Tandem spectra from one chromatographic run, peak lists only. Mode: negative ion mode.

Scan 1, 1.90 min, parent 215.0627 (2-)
ProductMz | abundance
---: | ---:
57.407 | 14
60.567 | 12
60.570 | 11
106.795 | 12
111.450 | 12
125.097 | 18
125.873 | 27
128.995 | 35
153.056 | 13
153.128 | 35
159.042 | 32
166.993 | 69
167.010 | 16
169.160 | 26
171.103 | 32
182.860 | 16
193.339 | 13
194.987 | 100
195.006 | 25
197.119 | 27
219.092 | 24
219.117 | 25

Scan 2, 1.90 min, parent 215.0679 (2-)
ProductMz | abundance
---: | ---:
59.013 | 24
60.566 | 18
73.028 | 16
116.995 | 13
125.096 | 18
125.872 | 41
128.995 | 15
144.989 | 11
153.092 | 13
153.128 | 39
159.042 | 19
166.993 | 57
169.159 | 20
171.102 | 34
175.000 | 13
182.860 | 17
186.318 | 13
194.988 | 100
195.007 | 18
197.118 | 19
215.071 | 21
219.085 | 35

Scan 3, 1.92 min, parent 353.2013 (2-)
ProductMz | abundance
---: | ---:
60.700 | 1
73.028 | 1
79.957 | 1
96.959 | 33
122.975 | 3
216.361 | 2
216.387 | 6
266.987 | 1
332.991 | 1
335.260 | 6
353.202 | 100

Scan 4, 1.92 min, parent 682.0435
ProductMz | abundance
---: | ---:
143.011 | 22
213.014 | 37
229.009 | 7
239.013 | 8
328.772 | 4
428.772 | 4
453.034 | 100
650.057 | 9
682.041 | 45

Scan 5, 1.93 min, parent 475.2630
ProductMz | abundance
---: | ---:
60.924 | 9
78.958 | 90
205.160 | 19
207.102 | 6
213.013 | 5
269.062 | 7
269.095 | 69
278.220 | 8
285.124 | 7
475.265 | 100

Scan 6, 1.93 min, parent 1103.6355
ProductMz | abundance
---: | ---:
78.883 | 10
277.217 | 100
280.897 | 12
301.217 | 50
502.293 | 26
526.292 | 18
611.990 | 12
691.951 | 12
704.272 | 26
991.082 | 14

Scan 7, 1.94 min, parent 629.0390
ProductMz | abundance
---: | ---:
50.003 | 1
61.051 | 1
277.283 | 2
573.376 | 2
609.030 | 2
629.040 | 100

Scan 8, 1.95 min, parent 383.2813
ProductMz | abundance
---: | ---:
59.013 | 4
73.029 | 2
79.066 | 2
79.956 | 6
87.008 | 17
106.980 | 3
123.982 | 2
177.034 | 2
194.055 | 2
218.985 | 3
219.011 | 6
297.243 | 6
309.243 | 3
321.280 | 18
325.186 | 4
337.277 | 12
339.290 | 6
347.260 | 10
362.996 | 2
365.269 | 17
383.280 | 100

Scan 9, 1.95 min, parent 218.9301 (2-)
ProductMz | abundance
---: | ---:
50.553 | 14
59.915 | 14
60.921 | 16
60.924 | 41
63.097 | 14
81.689 | 18
132.991 | 16
135.025 | 20
139.060 | 16
154.993 | 30
155.605 | 16
158.894 | 15
161.643 | 14
164.501 | 18
170.988 | 38
174.989 | 100
175.038 | 35
178.993 | 61
189.036 | 13
190.991 | 32
198.982 | 51
199.000 | 77

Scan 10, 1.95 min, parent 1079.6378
ProductMz | abundance
---: | ---:
277.218 | 100
473.260 | 6
502.295 | 26
704.094 | 9

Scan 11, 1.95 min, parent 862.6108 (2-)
ProductMz | abundance
---: | ---:
60.919 | 84
61.487 | 39
62.712 | 47
89.081 | 45
92.156 | 40
100.189 | 36
100.669 | 38
105.863 | 34
213.014 | 77
258.277 | 43
277.749 | 38
321.556 | 43
488.484 | 40
702.266 | 100
782.513 | 38
892.753 | 45

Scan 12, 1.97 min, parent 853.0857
ProductMz | abundance
---: | ---:
60.917 | 20
60.920 | 19
91.874 | 11
101.103 | 9
213.014 | 17
311.169 | 48
367.023 | 12
628.456 | 10
702.703 | 13
853.089 | 100

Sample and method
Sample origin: Danio rerio
MS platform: Thermo Q Exactive HF-X Orbitrap
Preparation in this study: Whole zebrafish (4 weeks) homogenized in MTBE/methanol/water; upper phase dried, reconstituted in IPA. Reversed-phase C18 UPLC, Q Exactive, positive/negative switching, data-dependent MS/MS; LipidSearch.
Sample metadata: genotype: tango2 mutant; material: muscle; time: 4 weeks; method: reversed phase C18, positive/negative switching, lipidomics; chromatography: Reversed phase; ACQUITY UPLC BEH C18 (100 x 2.1mm,1.7um)
Data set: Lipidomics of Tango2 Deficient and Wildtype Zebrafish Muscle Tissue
